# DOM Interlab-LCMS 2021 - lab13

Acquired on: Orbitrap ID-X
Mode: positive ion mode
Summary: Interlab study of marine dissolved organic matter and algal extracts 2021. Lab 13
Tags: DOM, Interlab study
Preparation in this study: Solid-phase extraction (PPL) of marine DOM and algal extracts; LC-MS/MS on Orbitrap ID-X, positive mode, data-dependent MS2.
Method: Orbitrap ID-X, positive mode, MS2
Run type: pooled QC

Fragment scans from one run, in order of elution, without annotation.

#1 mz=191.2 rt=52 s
**top (>70%)** 106.1
**high (30-70%)** 133.1, 150.1
**mid (10-30%)** 56.0, 115.1, 132.1, 150.1, 150.2, 168.1, 173.5, 177.1, 191.3
**low (<10%)** 59.4, 92.0, 97.1, 105.1, 117.2, 131.2, 145.2, 150.1, 191.3, 191.3

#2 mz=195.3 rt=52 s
**top (>70%)** 114.1
**high (30-70%)** 73.0, 91.0, 132.1
**mid (10-30%)** 89.1, 138.2, 195.3
**low (<10%)** 72.0, 109.1, 110.1, 113.1, 131.1, 133.2, 136.2, 146.1, 150.1, 155.1, 173.5, 195.3

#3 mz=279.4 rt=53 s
**top (>70%)** 279.4
**high (30-70%)** 219.3
**mid (10-30%)** 149.2
**low (<10%)** 57.1, 79.0, 83.0, 85.0, 97.1, 118.1, 172.1, 173.5, 201.2, 214.1, 216.1, 216.2, 220.3, 234.2, 234.2, 279.4

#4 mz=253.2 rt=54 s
**top (>70%)** 212.2
**high (30-70%)** 132.1, 194.1
**mid (10-30%)** 126.1, 171.1, 189.1, 230.2, 230.2
**low (<10%)** 81.2, 95.2, 114.1, 127.8, 133.2, 150.1, 173.5, 184.1, 185.1, 198.2, 212.1, 221.3, 253.3, 253.4

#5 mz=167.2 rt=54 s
**top (>70%)** 85.0
**mid (10-30%)** 103.1, 121.1
**low (<10%)** 55.1, 57.0, 57.1, 79.1, 103.1, 103.1, 107.2, 107.2, 109.2, 112.1, 121.2, 126.1, 139.2, 144.1, 144.1, 149.2, 149.2, 167.2, 167.3

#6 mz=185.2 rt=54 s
**top (>70%)** 85.0
**mid (10-30%)** 103.1, 118.1, 144.1
**low (<10%)** 57.0, 97.2, 99.1, 114.1, 117.1, 121.1, 121.1, 126.1, 144.1, 162.2

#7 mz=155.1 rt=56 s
**top (>70%)** 73.0, 91.0, 114.1
**high (30-70%)** 132.1
**mid (10-30%)** 109.1, 155.3
**low (<10%)** 73.1, 114.2, 146.1, 150.1, 155.1, 155.2

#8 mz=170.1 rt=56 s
**top (>70%)** 115.1
**high (30-70%)** 56.0, 129.1
**mid (10-30%)** 97.1, 147.1, 170.3
**low (<10%)** 55.1, 93.1, 112.1, 114.1, 138.1, 170.3

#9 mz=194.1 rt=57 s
**top (>70%)** 112.1
**high (30-70%)** 71.0, 130.1
**mid (10-30%)** 71.0, 89.0, 153.1, 189.1, 194.3
**low (<10%)** 57.0, 89.1, 107.1, 107.1, 130.1, 135.2, 144.1, 148.2, 149.2, 171.1, 171.1, 173.5, 173.5, 194.1

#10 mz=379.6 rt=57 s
**top (>70%)** 232.3, 250.3
**mid (10-30%)** 233.3, 251.3
**low (<10%)** 65.6, 70.6, 71.2, 92.5, 98.2, 101.1, 105.1, 122.2, 166.7, 173.5, 173.6, 204.3, 213.6, 220.1, 232.7, 254.1, 287.1, 288.1

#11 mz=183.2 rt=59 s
**top (>70%)** 114.1
**high (30-70%)** 132.1
**mid (10-30%)** 57.0, 73.0, 91.0, 142.1, 160.1
**low (<10%)** 60.0, 109.1, 119.1, 119.1, 123.2, 137.1, 142.1, 155.1

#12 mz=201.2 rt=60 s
**top (>70%)** 132.1
**high (30-70%)** 116.1, 160.1
**mid (10-30%)** 114.1, 150.1
**low (<10%)** 57.0, 60.1, 73.0, 95.2, 115.1, 123.2, 133.1, 134.1, 138.1, 142.1, 155.1, 156.1, 178.1, 178.2
